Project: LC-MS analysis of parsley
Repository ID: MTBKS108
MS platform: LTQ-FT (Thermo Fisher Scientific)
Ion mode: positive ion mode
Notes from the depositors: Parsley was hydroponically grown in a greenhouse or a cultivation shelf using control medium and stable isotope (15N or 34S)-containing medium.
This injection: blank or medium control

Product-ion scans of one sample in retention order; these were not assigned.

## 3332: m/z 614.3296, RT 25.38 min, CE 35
mz: 425.2824,457.1873,523.7155,556.6415,560.7177,567.5720,568.6151,577.1475,584.0173,586.8939,596.2137,597.6858,598.7349,600.0889,606.3456
intensity: 283,215,206,361,92,193,1000,126,350,114,523,290,304,93,488

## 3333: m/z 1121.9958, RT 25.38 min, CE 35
mz: 429.3387,441.9300,455.3401,645.6307,654.0890,666.1068,678.1837,758.0984,766.0112,778.0728,779.1954,858.0742,878.1428,880.0948,890.1224,890.8513,891.4647,990.2449,991.1868,1103.6311,1104.6101
intensity: 31,36,24,22,30,51,43,27,30,118,37,30,245,32,492,46,71,1000,189,100,57

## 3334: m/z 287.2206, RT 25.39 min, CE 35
mz: 98.8994,111.0414,117.0509,125.0047,161.0071,170.2148,170.8305,172.1695,182.9971,196.9840,198.0588,199.0779,210.2661,211.1978,222.9025,225.0288,227.2255,229.0444,231.1694,241.1643,243.2840,245.9594,247.0530,250.0408,258.9113,267.0924,268.9028,269.9428,271.1062,272.0451,272.9916,275.3055
intensity: 46,46,46,21,288,33,43,32,158,79,68,108,30,74,259,387,367,77,162,94,79,457,43,36,45,43,1000,172,616,55,160,108

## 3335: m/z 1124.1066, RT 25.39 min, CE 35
mz: 990.6306,992.2849,1054.0538,1077.6379
intensity: 640,638,1000,621

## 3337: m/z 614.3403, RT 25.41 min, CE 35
mz: 477.0898,530.3514,546.3658,560.2117,567.9427,570.9105,595.4161,596.0529,596.8248,597.6518,598.7525,601.2664
intensity: 295,125,573,550,473,1000,248,495,170,153,318,607

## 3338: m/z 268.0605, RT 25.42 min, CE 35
mz: 212.0418,221.1357,223.2372,225.2214,227.0054,244.9036,249.1524,249.9415,252.0713
intensity: 1000,36,22,36,159,34,39,175,82

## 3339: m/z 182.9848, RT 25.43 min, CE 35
mz: 141.8864,165.0574
intensity: 1000,23

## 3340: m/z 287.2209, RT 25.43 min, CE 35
mz: 85.1139,111.0162,125.0495,137.1333,137.8876,143.1130,154.8708,159.1903,174.9705,183.2240,186.9578,191.2337,193.1410,199.2218,211.2459,222.9358,224.1125,225.1160,227.2773,231.2486,241.2534,244.1040,245.8442,254.9347,257.0163,259.8680,268.9860,269.9009,270.9454,272.2524,273.1262
intensity: 33,28,27,21,72,37,20,76,71,48,307,34,28,182,20,53,97,103,38,287,31,21,314,59,47,41,1000,142,686,81,72

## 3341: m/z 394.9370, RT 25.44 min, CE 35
mz: 126.8862,141.0529,147.1289,150.1078,227.8865,239.0439,265.1063,282.8342,299.0074,334.0464,336.2263,348.8520,352.9734,354.0650,359.8352,363.7848,366.7595,368.7746,369.6528,371.7497,376.3652,377.3435,379.0865,384.6552
intensity: 64,97,108,33,32,82,100,147,29,89,56,221,44,1000,143,57,246,54,87,36,355,631,302,285

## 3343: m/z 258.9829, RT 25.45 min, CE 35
mz: 185.0376,215.0960,217.9299,241.1271
intensity: 45,22,1000,88

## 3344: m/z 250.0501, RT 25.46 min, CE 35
mz: 115.0579,172.9214,174.0316,180.0767,192.8415,208.9980,226.9297,232.0273,233.9199
intensity: 20,61,20,33,37,1000,278,54,86

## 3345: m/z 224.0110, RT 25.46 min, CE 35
mz: 95.9083,124.0968,138.0696,145.1459,148.9239,152.0489,153.1397,165.1175,167.1145,177.0838,177.9718,179.9166,183.0104,194.8408,196.1597,200.9340,205.8695,207.0412,208.0389,209.0457
intensity: 64,26,26,27,22,46,71,62,47,20,29,41,1000,22,53,76,182,456,461,34
